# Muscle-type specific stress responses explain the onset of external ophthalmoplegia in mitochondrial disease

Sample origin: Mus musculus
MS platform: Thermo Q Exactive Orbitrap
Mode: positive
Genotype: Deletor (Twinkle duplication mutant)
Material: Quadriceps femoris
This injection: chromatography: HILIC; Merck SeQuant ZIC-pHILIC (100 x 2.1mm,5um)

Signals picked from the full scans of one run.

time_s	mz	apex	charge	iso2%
167	161.092	1.5e5	-	-
169	252.928	2.8e6	-	-
169	264.082	3.8e5	-	-
169	570.847	2.8e5	-	-
169	139.050	1.9e5	-	-
169	58.065	1.6e5	-	-
169	228.232	1.5e5	-	-
170	242.100	2.3e6	1	-
170	104.071	1.8e6	-	-
170	526.883	1.1e6	-	-
170	486.865	7.6e5	-	-
170	96.044	7.6e5	-	-
170	694.847	1.9e5	-	-
170	213.939	1.4e5	-	-
170	370.046	1.3e5	-	-
171	130.958	7.2e5	-	-
171	202.107	6.0e5	-	-
171	213.098	4.6e5	-	-
171	184.097	3.0e5	-	-
171	168.939	2.4e5	-	-
171	304.074	1.8e5	-	-
171	209.154	1.7e5	-	-
171	654.828	1.4e5	-	-
171	142.948	1.3e5	-	-
171	249.144	1.3e5	-	-
172	218.203	7.4e5	-	-
172	215.139	4.7e5	-	-
172	214.090	4.3e5	-	-
172	610.865	3.6e5	-	-
172	236.922	3.1e5	-	-
172	225.131	2.8e5	-	-
172	143.082	2.4e5	-	-
172	182.165	2.1e5	-	-
172	189.073	1.7e5	-	-
172	716.828	1.6e5	-	-
173	128.958	6.7e5	-	-
174	276.181	1.2e5	-	-
176	82.053	1.6e6	-	-
176	139.123	3.8e5	-	-
176	327.008	1.7e5	-	-
177	96.044	1.2e6	1	-
177	123.050	7.8e5	-	-
177	208.939	7.0e5	-	-
177	136.022	4.8e5	-	-
177	329.005	1.7e5	-	-
177	169.980	1.7e5	-	-
178	212.033	1.6e5	-	-
179	276.915	2.1e5	-	-
179	184.181	1.7e5	-	-
180	106.972	2.3e6	-	-
180	123.049	3.0e5	-	-
180	359.103	1.3e5	-	-
181	202.170	1.8e5	-	-
184	128.959	5.6e5	-	-
185	74.060	3.8e5	-	-
185	251.160	2.4e5	-	-
185	170.950	2.2e5	-	-
185	157.097	2.1e5	-	-
186	123.051	1.2e6	-	-
186	95.060	2.6e5	-	-
186	218.297	1.5e5	-	-
186	233.158	1.5e5	-	-
188	123.018	2.8e5	-	-
190	113.071	1.3e5	-	-
192	148.097	2.0e6	-	-
192	219.209	4.1e5	-	-
194	123.019	4.0e5	-	-
194	67.029	1.6e5	-	-
195	123.063	3.9e5	-	-
195	218.229	1.7e5	-	-
195	128.962	1.5e5	-	-
195	95.024	1.2e5	-	-
197	123.061	1.2e6	-	-
197	218.220	6.0e5	-	-
197	303.074	4.2e5	-	-
197	176.074	3.7e5	-	-
198	218.226	2.7e5	-	-
199	102.091	2.8e5	-	-
200	123.051	1.4e6	-	-
200	123.093	3.5e5	-	-
200	218.197	2.8e5	-	-
200	218.300	1.4e5	-	-
200	128.993	1.3e5	-	-
201	552.810	1.2e5	-	-
202	69.045	2.1e6	-	-
202	123.068	1.7e5	-	-
204	148.097	2.6e6	-	-
204	196.170	2.0e6	1	-
204	221.170	1.4e6	2	-
204	193.144	5.5e5	-	-
204	138.066	3.6e5	-	-
204	78.034	1.9e5	-	-
205	79.042	2.7e5	-	-
207	74.071	4.7e5	-	-
207	60.056	2.4e5	-	-
208	204.187	1.8e5	-	-
211	123.041	2.0e5	-	-
211	75.100	1.8e5	-	-
211	227.125	1.7e5	-	-
211	115.070	1.4e5	-	-
